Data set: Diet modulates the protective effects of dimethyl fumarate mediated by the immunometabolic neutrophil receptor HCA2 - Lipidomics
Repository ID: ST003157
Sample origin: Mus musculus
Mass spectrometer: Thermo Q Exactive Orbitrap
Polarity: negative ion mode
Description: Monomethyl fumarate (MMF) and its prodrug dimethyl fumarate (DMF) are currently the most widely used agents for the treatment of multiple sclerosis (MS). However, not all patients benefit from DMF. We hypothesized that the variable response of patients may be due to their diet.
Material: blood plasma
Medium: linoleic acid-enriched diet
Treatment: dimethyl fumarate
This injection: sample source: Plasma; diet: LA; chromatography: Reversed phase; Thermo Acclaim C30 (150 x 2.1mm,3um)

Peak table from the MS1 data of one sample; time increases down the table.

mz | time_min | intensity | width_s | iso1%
599.531 | 13.65 | 1.3e5 | 12 | -
930.588 | 13.65 | 8.3e4 | 18 | 70
1188.529 | 13.65 | 8.0e4 | 30 | -
841.619 | 13.65 | 5.5e4 | 30 | -
745.624 | 13.65 | 5.0e4 | 15 | -
794.575 | 13.69 | 1.8e5 | 18 | 51
626.551 | 13.69 | 1.6e5 | 12 | 39
870.626 | 13.73 | 6.6e5 | 18 | 52
943.677 | 13.73 | 2.7e5 | 14 | 54
1011.665 | 13.73 | 1.3e5 | 14 | 68
938.614 | 13.73 | 1.2e5 | 18 | 58
1200.574 | 13.73 | 7.6e4 | 43 | -
1147.637 | 13.73 | 6.0e4 | 11 | -
810.605 | 13.73 | 5.9e4 | 14 | -
1074.592 | 13.73 | 4.7e4 | 9 | -
1115.615 | 13.77 | 3.8e5 | 20 | 61
688.591 | 13.77 | 3.1e5 | 11 | 48
1183.602 | 13.77 | 2.7e5 | 20 | 55
642.586 | 13.77 | 2.4e5 | 14 | -
890.632 | 13.77 | 2.1e5 | 17 | 60
1251.589 | 13.77 | 1.6e5 | 22 | 62
904.573 | 13.77 | 1.4e5 | 14 | 51
815.668 | 13.77 | 1.3e5 | 17 | -
1319.577 | 13.77 | 1.0e5 | 22 | 65
1079.651 | 13.77 | 9.9e4 | 14 | 44
1355.845 | 13.77 | 9.9e4 | 14 | 66
972.560 | 13.77 | 7.2e4 | 17 | -
762.568 | 13.77 | 6.8e4 | 31 | -
1387.568 | 13.77 | 6.1e4 | 22 | 69
1725.271 | 13.77 | 5.9e4 | 17 | 119
780.639 | 13.82 | 1.1e6 | 12 | 48
979.639 | 13.82 | 8.6e5 | 17 | 55
836.585 | 13.82 | 8.1e5 | 14 | 52
1047.627 | 13.82 | 5.6e5 | 20 | 55
636.596 | 13.82 | 3.0e5 | 14 | 47
754.576 | 13.82 | 2.7e5 | 32 | 45
816.616 | 13.82 | 2.6e5 | 12 | -
1646.978 | 13.82 | 2.3e5 | 17 | 97
870.669 | 13.82 | 1.9e5 | 12 | -
894.629 | 13.82 | 1.9e5 | 12 | 50
682.602 | 13.82 | 1.7e5 | 15 | 45
1510.902 | 13.82 | 1.1e5 | 12 | 75
2268.548 | 13.82 | 9.2e4 | 12 | -
2282.507 | 13.82 | 7.9e4 | 12 | 125
1224.768 | 13.82 | 7.3e4 | 12 | -
822.566 | 13.82 | 6.2e4 | 24 | -
2257.492 | 13.82 | 6.2e4 | 12 | -
672.573 | 13.82 | 4.7e4 | 15 | -
1604.868 | 13.88 | 9.5e5 | 15 | 80
956.670 | 13.88 | 7.9e5 | 15 | 45
610.581 | 13.88 | 7.4e5 | 15 | 46
878.652 | 13.88 | 7.0e5 | 15 | 48
666.512 | 13.88 | 5.9e5 | 152 | -
656.587 | 13.88 | 5.2e5 | 15 | 44
905.672 | 13.88 | 4.2e5 | 9 | 51
1672.857 | 13.88 | 4.0e5 | 15 | 83
932.709 | 13.88 | 3.8e5 | 9 | -
1469.395 | 13.88 | 3.3e5 | 12 | 46
1008.724 | 13.88 | 3.3e5 | 15 | 78
1503.388 | 13.88 | 2.6e5 | 12 | 49
1537.382 | 13.88 | 2.2e5 | 12 | -
1136.861 | 13.88 | 2.1e5 | 9 | -
1503.892 | 13.88 | 2.0e5 | 12 | -
962.719 | 13.88 | 1.9e5 | 12 | 52
1571.373 | 13.88 | 1.7e5 | 12 | -
1740.845 | 13.88 | 1.6e5 | 15 | 89
1571.880 | 13.88 | 1.3e5 | 12 | -
673.576 | 13.88 | 1.3e5 | 12 | -
1387.873 | 13.88 | 1.2e5 | 15 | 59
1550.896 | 13.88 | 1.1e5 | 15 | 116
1076.710 | 13.88 | 9.7e4 | 12 | 55
646.557 | 13.88 | 9.2e4 | 12 | -
926.918 | 13.88 | 8.9e4 | 17 | 99
972.617 | 13.88 | 8.6e4 | 12 | 77
892.924 | 13.88 | 8.6e4 | 15 | 106
1258.761 | 13.88 | 8.2e4 | 12 | -
1092.645 | 13.88 | 7.9e4 | 12 | -
1618.884 | 13.88 | 7.2e4 | 14 | -
994.905 | 13.88 | 6.8e4 | 12 | -
971.619 | 13.88 | 6.8e4 | 12 | -
1808.831 | 13.88 | 6.1e4 | 15 | -
1594.836 | 13.88 | 5.7e4 | 15 | -
814.601 | 13.88 | 5.3e4 | 14 | -
665.506 | 13.88 | 4.7e4 | 77 | -
1024.659 | 13.93 | 1.8e5 | 15 | 53
1452.899 | 13.93 | 1.1e5 | 11 | 88
960.912 | 13.93 | 9.1e4 | 15 | 67
820.612 | 13.97 | 2.0e5 | 21 | 47
624.560 | 13.97 | 9.8e4 | 13 | -
1219.809 | 13.97 | 8.5e4 | 13 | 73
790.543 | 13.97 | 5.8e4 | 13 | -
1106.578 | 13.97 | 4.7e4 | 30 | -
1500.921 | 14.02 | 4.9e5 | 15 | 79
788.585 | 14.02 | 4.4e5 | 18 | 48
828.598 | 14.02 | 3.9e5 | 10 | 51
849.675 | 14.02 | 3.9e5 | 16 | 52
873.677 | 14.02 | 3.5e5 | 15 | 56
846.568 | 14.02 | 2.8e5 | 13 | 50
918.664 | 14.02 | 2.0e5 | 18 | 58
914.556 | 14.02 | 1.6e5 | 13 | 44
982.544 | 14.02 | 1.2e5 | 13 | -
896.585 | 14.02 | 9.6e4 | 13 | 65
941.666 | 14.02 | 9.2e4 | 12 | 46
706.530 | 14.02 | 8.4e4 | 13 | -
1050.531 | 14.02 | 8.0e4 | 27 | -
917.662 | 14.02 | 7.3e4 | 13 | -
1118.519 | 14.02 | 6.8e4 | 10 | -
856.573 | 14.02 | 6.7e4 | 15 | -
789.650 | 14.02 | 5.5e4 | 13 | -
1186.506 | 14.02 | 4.0e4 | 10 | -
864.617 | 14.06 | 9.3e4 | 21 | 57
1568.908 | 14.06 | 6.2e4 | 10 | 76
986.655 | 14.06 | 5.2e4 | 25 | -
964.571 | 14.06 | 5.0e4 | 10 | -
1004.623 | 14.06 | 4.6e4 | 20 | -
1009.653 | 14.06 | 4.1e4 | 15 | -
868.648 | 14.10 | 4.2e5 | 23 | 56
930.655 | 14.10 | 3.2e5 | 15 | 53
852.635 | 14.10 | 2.6e5 | 12 | 50
820.552 | 14.10 | 2.4e5 | 15 | 50
1265.815 | 14.10 | 2.0e5 | 15 | 69
888.539 | 14.10 | 1.4e5 | 12 | 51
766.579 | 14.10 | 1.1e5 | 12 | 44
998.645 | 14.10 | 1.0e5 | 12 | 56
956.527 | 14.10 | 9.8e4 | 12 | 57
1024.516 | 14.10 | 7.7e4 | 12 | 57
1092.504 | 14.10 | 5.6e4 | 12 | 42
1333.805 | 14.10 | 4.6e4 | 9 | -
1160.490 | 14.10 | 4.4e4 | 9 | -
842.632 | 14.14 | 5.2e5 | 17 | -
757.625 | 14.14 | 3.5e5 | 23 | 44
802.645 | 14.14 | 1.2e5 | 12 | 57
1178.783 | 14.14 | 1.1e5 | 13 | -
662.612 | 14.14 | 8.9e4 | 13 | -
756.640 | 14.14 | 7.1e4 | 10 | -
708.619 | 14.14 | 6.4e4 | 13 | -
910.619 | 14.14 | 6.2e4 | 17 | -
808.627 | 14.14 | 4.2e4 | 25 | -
978.604 | 14.14 | 4.1e4 | 17 | -
1035.631 | 14.14 | 4.1e4 | 15 | -
943.601 | 14.14 | 4.0e4 | 20 | 71
914.615 | 14.18 | 6.7e5 | 20 | 50
952.631 | 14.18 | 5.7e5 | 17 | 82
982.603 | 14.18 | 4.4e5 | 20 | 53
870.567 | 14.18 | 4.2e5 | 15 | 50
786.605 | 14.18 | 3.5e5 | 20 | 44
1020.619 | 14.18 | 3.4e5 | 20 | 91
1050.590 | 14.18 | 3.0e5 | 20 | 55
1088.607 | 14.18 | 2.6e5 | 17 | 93
1118.578 | 14.18 | 2.2e5 | 20 | 60
1157.591 | 14.18 | 1.8e5 | 20 | 44
824.621 | 14.18 | 1.8e5 | 20 | 52
1186.565 | 14.18 | 1.7e5 | 20 | 54
812.586 | 14.18 | 1.7e5 | 17 | 43
1156.595 | 14.18 | 1.6e5 | 20 | -
1254.553 | 14.18 | 1.3e5 | 23 | 61
1074.529 | 14.18 | 1.2e5 | 13 | 61
1224.581 | 14.18 | 1.2e5 | 20 | 111
1292.570 | 14.18 | 9.0e4 | 18 | 98
1322.540 | 14.18 | 8.4e4 | 23 | 74
1142.517 | 14.18 | 8.2e4 | 13 | 53
1390.529 | 14.18 | 6.5e4 | 23 | 71
1360.559 | 14.18 | 6.2e4 | 21 | 95
1484.917 | 14.18 | 5.9e4 | 10 | -
1147.787 | 14.18 | 5.7e4 | 10 | -
1210.503 | 14.18 | 5.1e4 | 13 | -
1040.559 | 14.18 | 4.9e4 | 13 | -
1458.519 | 14.18 | 4.3e4 | 23 | -
1147.563 | 14.18 | 4.2e4 | 23 | 63
1108.545 | 14.18 | 4.2e4 | 15 | -
1336.552 | 14.18 | 4.1e4 | 28 | -
1103.618 | 14.18 | 3.9e4 | 15 | -
938.555 | 14.23 | 2.1e5 | 15 | 54
869.682 | 14.23 | 1.9e5 | 21 | 58
1006.542 | 14.23 | 1.7e5 | 15 | 53
1193.795 | 14.23 | 1.1e5 | 13 | 63
1428.547 | 14.23 | 4.9e4 | 18 | 114
937.674 | 14.23 | 4.4e4 | 18 | 58
874.615 | 14.23 | 4.3e4 | 15 | -
850.637 | 14.23 | 4.2e4 | 18 | -
838.601 | 14.27 | 7.8e5 | 15 | 49
892.648 | 14.27 | 6.7e5 | 24 | 56
910.658 | 14.27 | 4.1e5 | 21 | -
908.645 | 14.27 | 3.3e5 | 23 | 58
498.786 | 14.27 | 2.0e5 | 15 | -
512.801 | 14.27 | 1.6e5 | 18 | -
906.588 | 14.27 | 1.5e5 | 15 | 57
352.855 | 14.27 | 1.1e5 | 18 | -
960.636 | 14.27 | 1.1e5 | 21 | 63
483.799 | 14.27 | 9.4e4 | 17 | -
974.576 | 14.27 | 8.9e4 | 15 | 48
469.782 | 14.27 | 8.2e4 | 24 | -
978.649 | 14.27 | 7.8e4 | 31 | -
500.786 | 14.27 | 7.1e4 | 17 | -
1042.564 | 14.27 | 7.0e4 | 15 | 49
366.870 | 14.27 | 6.9e4 | 17 | -
658.396 | 14.27 | 6.2e4 | 24 | -
1096.613 | 14.27 | 5.6e4 | 18 | -
748.534 | 14.27 | 4.9e4 | 10 | -
1046.638 | 14.27 | 4.0e4 | 13 | -
